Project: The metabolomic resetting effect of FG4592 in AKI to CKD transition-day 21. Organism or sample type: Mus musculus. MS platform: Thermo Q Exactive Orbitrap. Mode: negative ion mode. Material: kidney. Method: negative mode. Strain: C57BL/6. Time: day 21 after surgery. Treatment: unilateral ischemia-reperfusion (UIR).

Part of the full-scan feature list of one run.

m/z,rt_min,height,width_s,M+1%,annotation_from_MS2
96.967,1.23,9.6e5,6,-,
259.022,1.26,5.0e6,6,-,
194.936,1.26,2.6e6,4,-,
300.049,1.26,2.6e6,6,9,C8H15NO9P-
171.005,1.26,1.4e6,4,-,
229.011,1.26,1.1e6,6,-,
194.946,1.28,5.9e7,4,-,
176.935,1.28,3.6e7,9,-,
110.984,1.28,4.7e6,6,-,
196.894,1.28,2.6e6,6,-,
298.070,1.28,1.5e6,6,-,
244.022,1.30,5.5e6,4,-,
237.988,1.30,3.6e6,4,-,
241.059,1.30,3.2e6,6,-,C6H14N2O6P-
289.116,1.30,2.3e6,5,-,C10H18N4O6 [M-H]-
505.989,1.30,1.5e6,7,-,
339.036,1.30,7.7e5,4,-,
146.044,1.33,1.5e8,5,6,C5H8NO4-
132.029,1.33,7.4e7,5,5,
193.034,1.33,2.9e7,5,7,C6H9O7-
140.010,1.33,1.0e7,5,-,
300.040,1.33,9.3e6,5,10,
250.057,1.33,3.9e6,5,10,
228.064,1.33,3.8e6,4,-,
280.036,1.33,2.2e6,4,-,
160.060,1.33,1.7e6,5,-,
397.080,1.33,1.5e6,4,-,
102.054,1.33,1.3e6,5,-,
88.039,1.33,1.0e6,5,-,
333.059,1.33,1.0e6,5,-,
280.067,1.33,1.0e6,5,-,
258.038,1.33,9.5e5,5,-,
183.007,1.33,9.1e5,5,-,
87.007,1.33,8.1e5,12,-,
195.050,1.35,1.5e8,6,7,
165.039,1.35,8.0e7,4,-,C5H9O6-
191.019,1.35,1.9e7,7,6,
308.099,1.35,1.2e7,6,11,
147.028,1.35,1.2e7,6,6,
129.018,1.35,9.4e6,6,5,
168.042,1.35,8.4e6,6,-,
253.056,1.35,6.2e6,4,8,
209.030,1.35,6.1e6,6,8,
324.094,1.35,5.9e6,6,-,N-Glycolylneuraminic acid; C11H19NO10 [M-H]-
218.035,1.35,5.2e6,4,-,
294.083,1.35,4.7e6,6,-,
302.065,1.35,2.7e6,6,-,
264.073,1.35,2.2e6,6,-,C9H14NO8-
253.050,1.35,2.1e6,6,-,
278.088,1.35,1.9e6,4,-,C10H16NO8-
105.018,1.35,1.7e6,6,-,
132.945,1.35,1.4e6,6,-,
111.007,1.35,1.3e6,6,-,
175.024,1.35,1.2e6,6,-,
251.052,1.35,1.2e6,6,-,
387.078,1.35,1.1e6,6,-,
395.064,1.35,1.1e6,10,-,
387.118,1.35,1.0e6,6,-,C12H24N2O10P-
113.023,1.35,9.6e5,7,-,
413.074,1.35,9.0e5,6,-,
131.034,1.35,8.4e5,13,-,
323.078,1.35,8.1e5,8,-,
177.039,1.35,7.6e5,7,-,
99.007,1.35,7.3e5,8,-,
295.006,1.37,2.1e7,6,7,C8H11N2O6S2-
134.893,1.37,1.5e7,6,-,
135.029,1.37,1.2e7,6,5,
89.022,1.37,9.6e6,6,-,
245.043,1.37,2.9e6,6,-,C6H14O8P-
161.008,1.37,1.8e6,8,-,
149.044,1.37,1.7e6,7,-,
135.893,1.37,1.7e6,6,-,
163.024,1.37,1.4e6,4,-,
117.018,1.37,7.7e5,18,-,
137.890,1.37,7.1e5,6,-,
132.899,1.37,6.9e5,6,-,
89.023,1.42,1.2e8,6,3,
225.061,1.42,3.9e7,6,7,
267.012,1.42,3.0e7,6,-,C7H11N2O5S2-
215.032,1.42,1.2e7,6,-,
252.055,1.42,8.8e6,7,-,
131.045,1.42,7.4e6,4,-,
269.088,1.42,6.0e6,4,-,
129.018,1.42,5.0e6,4,10,
217.029,1.42,4.0e6,6,-,
277.074,1.42,1.3e6,12,-,
321.130,1.42,1.2e6,6,-,
202.071,1.42,8.1e5,4,-,
124.006,1.45,2.1e8,6,-,
104.034,1.45,1.7e7,6,-,
266.088,1.45,1.9e6,4,-,
236.077,1.45,1.4e6,6,-,
128.034,1.47,2.1e7,7,5,
118.049,1.47,1.7e7,4,5,
145.061,1.47,1.7e7,6,-,
286.061,1.47,1.4e7,4,-,C8H16NO8S-
191.994,1.47,1.2e7,6,-,
186.038,1.47,1.0e7,4,-,
213.049,1.47,5.7e6,4,-,
298.115,1.47,3.4e6,4,-,
157.011,1.47,2.7e6,7,-,
172.022,1.47,2.2e6,6,-,
327.970,1.47,1.7e6,4,-,
207.968,1.47,1.4e6,4,-,
127.050,1.47,8.4e5,6,-,
199.033,1.47,7.2e5,6,-,
308.043,1.47,6.9e5,6,-,
101.023,1.49,2.8e6,7,5,
103.039,1.49,2.6e6,13,4,
384.936,1.49,1.8e6,6,-,
202.012,1.49,1.0e6,7,-,
130.050,1.49,1.0e6,6,-,
112.984,1.52,5.2e7,9,2,
179.055,1.52,1.3e7,10,7,
248.960,1.52,1.0e7,6,5,
264.935,1.52,9.1e6,7,4,
180.972,1.52,7.8e6,7,3,
332.922,1.52,6.8e6,6,-,
348.896,1.52,5.5e6,7,-,
316.948,1.52,4.8e6,6,5,
416.884,1.52,3.8e6,6,-,
400.910,1.52,3.2e6,6,-,
484.871,1.52,3.0e6,6,-,
145.097,1.52,2.9e6,10,7,
161.044,1.52,2.5e6,9,7,
468.897,1.52,1.9e6,6,-,
181.071,1.52,1.8e6,7,-,
119.034,1.52,1.6e6,7,-,
552.859,1.52,1.6e6,6,-,
213.085,1.52,1.5e6,9,8,
188.092,1.52,1.2e6,4,-,
536.885,1.52,1.0e6,6,-,
143.034,1.52,8.1e5,9,-,
206.103,1.52,7.5e5,4,-,C8H16NO5-
128.958,1.54,1.7e7,7,2,
280.909,1.54,4.7e6,7,-,
196.946,1.54,4.2e6,7,-,
364.870,1.54,2.5e6,6,-,
432.858,1.54,2.4e6,6,-,
131.081,1.54,1.8e6,7,-,
212.920,1.54,1.1e6,6,-,
296.882,1.54,1.1e6,6,-,
151.060,1.54,7.5e5,6,-,
241.092,1.56,2.8e6,7,9,
257.066,1.56,1.0e6,7,9,
167.020,1.59,1.7e7,6,-,
88.039,1.59,5.0e6,6,-,
157.035,1.59,2.4e6,5,-,Allantoin; C4H6N4O3 [M-H]-
222.049,1.59,2.3e6,5,-,
266.088,1.59,1.3e6,9,12,
220.082,1.59,8.5e5,8,-,
180.033,1.59,8.5e5,5,-,
116.034,1.59,8.3e5,6,-,
307.114,1.59,7.1e5,6,-,
154.061,1.61,2.7e7,6,7,
173.103,1.61,1.0e7,9,6,C6H13N4O2-
114.055,1.61,3.3e6,6,5,
160.060,1.61,1.9e6,6,-,
166.017,1.61,7.5e5,6,-,
130.050,1.64,1.0e7,6,5,
351.141,1.64,2.2e6,6,-,
103.039,1.64,2.0e6,54,-,C4H7O3-
375.152,1.64,1.6e6,6,17,
199.037,1.64,1.0e6,5,-,C5H12O6P-
256.059,1.67,1.2e6,6,-,
209.066,1.67,9.7e5,6,8,
192.033,1.67,9.5e5,6,-,
147.029,1.67,7.0e5,6,-,
258.075,1.67,7.0e5,6,-,
145.049,1.72,1.5e7,6,7,
89.023,1.72,7.8e6,19,-,
173.092,1.72,2.9e6,6,-,
222.098,1.72,8.4e5,11,9,C8H16NO6-
194.103,1.74,4.6e6,8,7,C7H16NO5-
178.017,1.74,3.4e6,6,6,C5H8NO4S-
168.077,1.74,2.0e6,6,-,C7H10N3O2-
165.039,1.77,2.0e6,12,-,
112.039,1.77,7.6e5,5,-,
116.070,1.80,8.9e6,6,6,C5H10NO2-
247.130,1.80,3.1e6,6,11,
187.108,1.80,2.8e6,6,9,
184.061,1.80,2.5e6,5,8,C8H10NO4-
190.071,1.80,2.2e6,5,-,
193.035,1.80,1.1e6,6,6,
346.056,1.80,1.0e6,6,10,C10H13N5O7P-
249.091,1.80,9.8e5,6,9,
239.115,1.80,8.5e5,5,-,Anserine; C10H16N4O3 [M-H]-
132.011,1.82,2.0e6,5,18,
165.039,1.88,2.7e6,25,6,
112.984,1.92,1.1e6,8,-,
201.135,1.97,2.1e6,6,9,C8H17N4O2-
89.023,2.00,5.7e6,3,-,
242.997,2.01,9.3e5,3,9,C9H7O6S-
283.069,2.03,7.3e5,3,10,
134.893,2.03,1.1e6,6,-,
181.036,2.04,9.7e5,3,-,
135.030,2.08,9.3e7,6,6,
218.103,2.08,3.5e7,6,9,
111.018,2.08,2.9e7,6,4,
180.066,2.08,2.4e7,6,-,
